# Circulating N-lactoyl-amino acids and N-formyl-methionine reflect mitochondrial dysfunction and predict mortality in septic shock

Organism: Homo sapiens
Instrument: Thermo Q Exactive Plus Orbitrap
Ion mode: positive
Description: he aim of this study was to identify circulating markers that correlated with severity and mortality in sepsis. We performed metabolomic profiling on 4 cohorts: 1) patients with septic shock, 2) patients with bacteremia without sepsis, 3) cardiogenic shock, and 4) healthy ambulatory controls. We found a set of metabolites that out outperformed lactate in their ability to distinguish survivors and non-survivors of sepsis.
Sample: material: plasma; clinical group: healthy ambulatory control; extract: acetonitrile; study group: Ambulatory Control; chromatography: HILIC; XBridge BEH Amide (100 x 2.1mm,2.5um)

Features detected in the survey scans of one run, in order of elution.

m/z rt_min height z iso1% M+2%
206.102 3.80 4.5e4 - - -
247.167 3.80 4.1e4 - - -
179.093 3.80 3.9e4 - - -
263.102 3.82 3.3e5 1 14 -
450.175 3.82 2.8e5 1 24 -
180.102 3.82 2.8e5 - - -
231.134 3.82 1.7e5 - - -
203.081 3.82 1.1e5 - - -
408.179 3.82 9.2e4 - - -
299.139 3.82 9.2e4 - - -
112.039 3.82 9.0e4 - - -
155.070 3.82 9.0e4 - - -
120.044 3.82 8.2e4 - - -
277.208 3.82 7.5e4 - - -
189.069 3.82 6.9e4 - - -
256.820 3.82 6.6e4 - - -
154.086 3.82 5.3e4 - - -
239.106 3.82 4.7e4 - - -
497.342 3.82 4.0e4 - - -
212.092 3.82 3.8e4 - - -
148.097 3.82 3.8e4 - - -
198.051 3.82 3.8e4 - - -
93.070 3.82 3.6e4 - - -
100.022 3.84 7.2e5 - - -
229.118 3.84 3.2e5 - - -
274.118 3.84 1.6e5 - - -
122.071 3.84 9.2e4 - - -
347.221 3.84 8.1e4 - - -
221.092 3.84 6.1e4 - - -
176.103 3.84 5.9e4 - - -
105.000 3.84 5.9e4 - - -
140.903 3.84 4.3e4 - - -
118.065 3.86 4.7e5 - - -
360.069 3.86 3.8e5 1 16 -
144.044 3.86 2.7e5 - - -
244.065 3.86 2.4e5 - - -
355.113 3.86 2.1e5 - - -
302.196 3.86 2.0e5 - - -
337.142 3.86 1.9e5 - - -
300.057 3.86 1.7e5 - - -
338.087 3.86 1.6e5 - - -
89.035 3.86 9.5e4 - - -
269.138 3.86 9.2e4 - - -
292.970 3.86 7.4e4 - - -
138.906 3.86 6.2e4 - - -
315.080 3.86 5.7e4 - - -
254.824 3.86 5.4e4 - - -
147.044 3.86 5.4e4 - - -
243.069 3.86 4.9e4 - - -
225.061 3.86 4.4e4 - - -
180.087 3.86 4.2e4 - - -
84.056 3.86 4.2e4 - - -
364.142 3.86 3.9e4 - - -
314.779 3.86 3.7e4 - - -
80.948 3.88 6.6e5 - - -
298.114 3.88 5.5e5 1 10 -
144.066 3.88 4.5e5 1 8 -
257.226 3.88 4.5e5 1 20 -
166.072 3.88 3.4e5 - - -
206.118 3.88 2.0e5 - - -
269.088 3.88 1.6e5 - - -
222.076 3.88 1.1e5 - - -
251.075 3.88 1.1e5 - - -
271.075 3.88 1.0e5 - - -
217.097 3.88 9.8e4 - - -
134.060 3.88 9.0e4 - - -
249.021 3.88 8.3e4 - - -
535.288 3.88 7.2e4 - - -
179.037 3.88 6.4e4 - - -
188.092 3.88 5.9e4 - - -
345.002 3.88 5.7e4 - - -
178.053 3.88 5.6e4 - - -
246.157 3.88 5.3e4 - - -
312.155 3.88 4.8e4 - - -
350.087 3.88 4.2e4 - - -
588.174 3.88 3.8e4 - - -
162.076 3.90 7.8e5 1 7 -
173.128 3.90 7.4e5 1 9 -
162.058 3.90 4.4e5 1 6 -
145.032 3.90 2.6e5 1 9 -
220.129 3.90 2.4e5 - - -
104.071 3.90 2.2e5 - - -
344.134 3.90 2.0e5 - - -
170.081 3.90 1.8e5 - - -
168.065 3.90 1.3e5 - - -
177.033 3.90 1.1e5 - - -
369.152 3.90 7.4e4 - - -
270.170 3.90 7.4e4 - - -
196.865 3.90 7.3e4 - - -
343.005 3.90 6.2e4 - - -
508.217 3.90 5.9e4 - - -
207.138 3.90 4.6e4 - - -
189.087 3.90 4.5e4 - - -
310.165 3.90 4.4e4 - - -
134.027 3.92 2.8e5 - - -
82.945 3.92 2.5e5 - - -
608.292 3.92 2.4e5 1 32 -
96.922 3.92 2.2e5 - - -
579.285 3.92 1.9e5 - - -
128.933 3.92 1.7e5 - - -
287.100 3.92 1.3e5 - - -
88.022 3.92 1.2e5 - - -
186.112 3.92 1.1e5 - - -
155.045 3.92 1.1e5 - - -
198.862 3.92 8.5e4 - - -
98.919 3.92 8.2e4 - - -
237.087 3.92 7.9e4 - - -
112.896 3.92 7.7e4 - - -
172.072 3.92 7.3e4 - - -
363.237 3.92 4.3e4 - - -
291.069 3.92 4.2e4 - - -
320.096 3.92 3.9e4 - - -
274.165 3.92 3.9e4 - - -
152.071 3.94 8.7e4 - - -
224.128 3.94 6.5e4 - - -
244.850 3.94 4.4e4 - - -
172.133 3.94 4.3e4 - - -
186.891 3.94 4.3e4 - - -
223.108 3.94 3.7e4 - - -
290.160 3.96 6.1e5 1 14 -
100.076 3.96 5.0e5 1 5 -
294.054 3.96 2.9e5 - - -
281.113 3.96 1.8e5 - - -
75.055 3.96 1.6e5 - - -
208.118 3.96 1.6e5 - - -
173.165 3.96 9.2e4 - - -
303.095 3.96 8.4e4 - - -
224.074 3.96 8.0e4 - - -
275.106 3.96 7.3e4 - - -
568.348 3.96 5.5e4 - - -
246.847 3.96 5.1e4 - - -
238.071 3.96 4.7e4 - - -
98.071 3.99 5.0e5 - - -
196.097 3.99 4.3e5 1 11 -
81.045 3.99 2.1e5 - - -
176.037 3.99 1.5e5 - - -
179.070 3.99 1.4e5 - - -
183.069 3.99 1.1e5 - - -
158.027 3.99 9.3e4 - - -
85.040 3.99 9.0e4 - - -
136.048 3.99 8.4e4 - - -
123.079 3.99 7.4e4 - - -
195.088 3.99 6.6e4 - - -
150.091 3.99 6.0e4 - - -
130.930 3.99 5.6e4 - - -
297.088 3.99 3.8e4 - - -
217.082 3.99 3.8e4 - - -
328.102 3.99 3.6e4 - - -
160.133 4.01 5.3e5 1 9 -
104.992 4.01 1.5e5 - - -
251.128 4.01 5.4e4 - - -
205.051 4.01 5.0e4 - - -
144.928 4.01 4.0e4 - - -
454.243 4.03 5.7e5 1 25 -
307.019 4.03 1.6e5 - - -
212.103 4.03 7.9e4 - - -
409.149 4.03 6.2e4 - - -
533.091 4.03 5.5e4 - - -
225.123 4.03 3.9e4 - - -
244.154 4.05 9.3e5 1 14 -
157.076 4.05 4.9e5 - - -
265.035 4.05 2.6e5 - - -
158.084 4.05 1.2e5 - - -
73.076 4.05 1.2e5 - - -
357.001 4.05 5.4e4 - - -
491.106 4.05 4.6e4 - - -
130.065 4.07 9.1e5 1 10 -
206.095 4.07 6.1e5 - - -
170.060 4.07 4.5e5 1 14 -
146.118 4.07 4.5e5 - - -
175.086 4.07 4.3e5 - - -
91.054 4.07 3.6e5 - - -
196.108 4.07 3.4e5 - - -
117.057 4.07 3.3e5 - - -
431.169 4.07 3.2e5 1 21 -
143.073 4.07 2.6e5 - - -
219.076 4.07 2.3e5 - - -
218.092 4.07 2.1e5 - - -
338.150 4.07 2.0e5 1 28 -
201.066 4.07 2.0e5 - - -
221.092 4.07 1.8e5 - - -
142.065 4.07 1.7e5 - - -
467.152 4.07 1.7e5 - - -
462.197 4.07 1.6e5 - - -
355.004 4.07 1.4e5 - - -
560.306 4.07 1.4e5 - - -
679.222 4.07 1.4e5 - - -
359.124 4.07 1.1e5 - - -
427.160 4.07 1.1e5 - - -
228.076 4.07 1.0e5 - - -
783.572 4.07 9.2e4 - - -
173.071 4.07 8.4e4 - - -
581.075 4.07 8.2e4 - - -
360.131 4.07 6.5e4 - - -
145.076 4.07 5.7e4 - - -
578.281 4.09 9.7e5 1 34 -
475.132 4.09 3.1e5 1 25 -
189.068 4.09 2.5e5 - - -
701.204 4.09 2.1e5 - - -
115.054 4.09 2.0e5 - - -
176.128 4.09 1.5e5 - - -
307.144 4.09 1.3e5 - - -
160.076 4.09 1.2e5 - - -
565.261 4.09 9.3e4 - - -
172.096 4.09 8.4e4 - - -
520.339 4.09 7.3e4 - - -
156.102 4.09 6.5e4 - - -
806.566 4.09 6.2e4 - - -
785.586 4.09 5.3e4 - - -
333.022 4.09 5.3e4 - - -
122.060 4.09 4.6e4 - - -
385.219 4.11 1.7e5 - - -
79.054 4.11 1.4e5 - - -
74.023 4.11 1.3e5 - - -
380.255 4.11 1.1e5 - - -
116.082 4.11 6.9e4 - - -
170.092 4.11 6.7e4 - - -
183.102 4.11 6.3e4 - - -
327.007 4.11 6.0e4 - - -
117.066 4.11 5.3e4 - - -
138.013 4.11 5.0e4 - - -
147.113 4.11 4.5e4 - - -
501.199 4.11 4.1e4 - - -
91.054 4.13 9.5e5 1 8 -
190.086 4.13 8.6e5 1 8 -
114.091 4.13 4.7e5 - - -
758.568 4.13 4.6e5 1 48 -
88.076 4.13 4.4e5 - - -
207.112 4.13 4.0e5 - - -
77.038 4.13 3.4e5 - - -
171.149 4.13 2.6e5 - - -
85.028 4.13 2.5e5 - - -
436.121 4.13 2.4e5 - - -
158.117 4.13 2.2e5 - - -
164.074 4.13 2.2e5 - - -
188.176 4.13 2.1e5 - - -
148.076 4.13 2.1e5 - - -
782.568 4.13 2.1e5 - - -
760.583 4.13 1.8e5 1 55 -
191.085 4.13 1.7e5 - - -
233.020 4.13 1.5e5 - - -
786.599 4.13 1.4e5 1 50 -
188.049 4.13 1.2e5 - - -
305.162 4.13 1.2e5 - - -
119.073 4.13 1.1e5 - - -
105.070 4.13 1.1e5 - - -
367.063 4.13 1.0e5 - - -
214.143 4.13 1.0e5 - - -
183.076 4.13 9.6e4 - - -
287.160 4.13 7.7e4 - - -
236.030 4.13 7.2e4 - - -
78.046 4.13 6.6e4 - - -
378.240 4.13 5.7e4 - - -
312.155 4.13 4.5e4 - - -
150.055 4.13 3.8e4 - - -
303.095 4.15 9.0e5 1 14 -
434.239 4.15 8.3e5 1 20 -
94.065 4.15 7.0e5 1 5 -
253.056 4.15 5.3e5 - - -
136.076 4.15 4.8e5 - - -
263.139 4.15 4.8e5 1 10 -
242.045 4.15 4.3e5 - - -
385.142 4.15 3.9e5 - - -
247.048 4.15 3.3e5 - - -
624.287 4.15 2.4e5 - - -
102.046 4.15 2.1e5 - - -
93.070 4.15 2.1e5 - - -
651.370 4.15 1.9e5 - - -
234.167 4.15 1.9e5 - - -
397.111 4.15 1.8e5 - - -
226.082 4.15 1.7e5 - - -
226.024 4.15 1.6e5 - - -
163.086 4.15 1.4e5 - - -
794.467 4.15 1.4e5 - - -
784.582 4.15 1.4e5 - - -
115.075 4.15 1.4e5 - - -
236.171 4.15 1.1e5 - - -
275.124 4.15 1.1e5 - - -
104.062 4.15 1.0e5 - - -
174.055 4.15 1.0e5 - - -
117.114 4.15 9.8e4 - - -
514.181 4.15 8.2e4 - - -
477.212 4.15 7.6e4 - - -
82.053 4.15 6.1e4 - - -
172.119 4.15 5.8e4 - - -
111.092 4.15 5.3e4 - - -
732.552 4.15 5.1e4 - - -
296.149 4.16 7.4e5 1 15 -
130.050 4.16 6.2e5 - - -
646.415 4.16 2.3e5 1 32 -
261.094 4.16 1.1e5 - - -
88.039 4.16 7.8e4 - - -
234.133 4.16 6.4e4 - - -
315.993 4.16 5.6e4 - - -
279.159 4.16 5.1e4 - - -
203.053 4.18 1.8e5 - - -
154.061 4.18 1.5e5 - - -
263.110 4.18 1.4e5 - - -
135.003 4.18 1.2e5 - - -
133.098 4.18 8.1e4 - - -
137.046 4.18 5.6e4 - - -
74.071 4.18 4.0e4 - - -
115.095 4.18 3.6e4 - - -
591.317 4.20 2.3e5 1 33 -
203.139 4.20 1.2e5 - - -
268.008 4.20 1.2e5 - - -
260.075 4.20 8.5e4 - - -
351.158 4.20 8.4e4 - - -
326.146 4.20 8.1e4 - - -
361.165 4.20 7.0e4 - - -
652.373 4.20 5.3e4 - - -
325.967 4.20 4.7e4 - - -
149.019 4.20 4.7e4 - - -
233.150 4.20 3.6e4 - - -
132.152 4.22 2.9e5 - - -
71.060 4.22 2.4e5 - - -
132.123 4.22 1.8e5 - - -
223.020 4.22 1.2e5 - - -
760.483 4.22 9.6e4 - - -
176.092 4.22 9.4e4 - - -
256.118 4.22 8.0e4 - - -
363.126 4.22 7.5e4 - - -
808.582 4.22 5.2e4 - - -
88.087 4.24 8.4e5 - - -
85.051 4.24 5.5e5 - - -
295.187 4.24 4.5e5 - - -
80.948 4.24 3.9e5 - - -
234.024 4.24 2.2e5 - - -
247.187 4.24 2.2e5 - - -
297.183 4.24 1.4e5 - - -
327.068 4.24 1.3e5 - - -
340.102 4.24 9.3e4 - - -
362.084 4.24 9.2e4 - - -
188.092 4.24 8.8e4 - - -
73.028 4.24 5.7e4 - - -
154.084 4.24 5.7e4 - - -
138.066 4.24 5.5e4 - - -
123.084 4.24 5.4e4 - - -
210.079 4.24 4.8e4 - - -
266.105 4.24 4.7e4 - - -
197.053 4.24 4.7e4 - - -
329.005 4.24 4.6e4 - - -
173.128 4.26 2.1e5 - - -
329.142 4.26 1.9e5 - - -
82.945 4.26 1.6e5 - - -
75.031 4.26 1.1e5 - - -
291.983 4.26 1.0e5 - - -
436.181 4.26 9.3e4 - - -
192.039 4.26 9.2e4 - - -
810.598 4.26 7.4e4 - - -
293.980 4.26 7.2e4 - - -
126.066 4.26 4.9e4 - - -
146.980 4.26 4.9e4 - - -
80.049 4.28 4.7e5 - - -
273.048 4.28 1.4e5 - - -
366.187 4.28 8.9e4 - - -
190.107 4.28 7.2e4 - - -
150.077 4.28 6.3e4 - - -
809.584 4.28 3.8e4 - - -
257.074 4.30 3.6e5 - - -
176.029 4.30 3.1e5 - - -
176.139 4.30 1.1e5 - - -
181.046 4.30 1.1e5 - - -
371.031 4.30 9.4e4 - - -
153.090 4.30 8.2e4 - - -
132.066 4.30 6.9e4 - - -
640.368 4.30 5.0e4 - - -
780.551 4.30 4.4e4 - - -
115.087 4.32 8.2e5 1 6 -
283.032 4.32 3.2e5 - - -
192.102 4.32 1.7e5 - - -
230.139 4.32 1.2e5 - - -
187.057 4.32 7.0e4 - - -
486.254 4.32 4.1e4 - - -
101.035 4.32 3.9e4 - - -
305.014 4.32 3.7e4 - - -
93.065 4.32 3.6e4 - - -
217.068 4.32 3.6e4 - - -
434.239 4.34 4.3e5 1 24 -
263.139 4.34 4.3e5 1 15 -
289.040 4.34 3.5e5 - - -
137.068 4.34 2.4e5 - - -
223.107 4.34 2.3e5 - - -
147.047 4.34 1.3e5 - - -
245.077 4.34 1.3e5 - - -
377.141 4.34 1.2e5 - - -
454.243 4.34 9.9e4 - - -
495.045 4.34 7.9e4 - - -
164.074 4.34 6.6e4 - - -
155.045 4.34 5.0e4 - - -
404.957 4.34 4.5e4 - - -
209.056 4.34 4.1e4 - - -
594.276 4.36 8.3e5 1 26 6
122.081 4.36 7.4e5 - - -
258.074 4.36 5.7e5 - - -
80.049 4.36 3.9e5 - - -
142.086 4.36 2.0e5 - - -
104.992 4.36 1.9e5 - - -
264.082 4.36 1.6e5 - - -
160.043 4.36 1.3e5 - - -
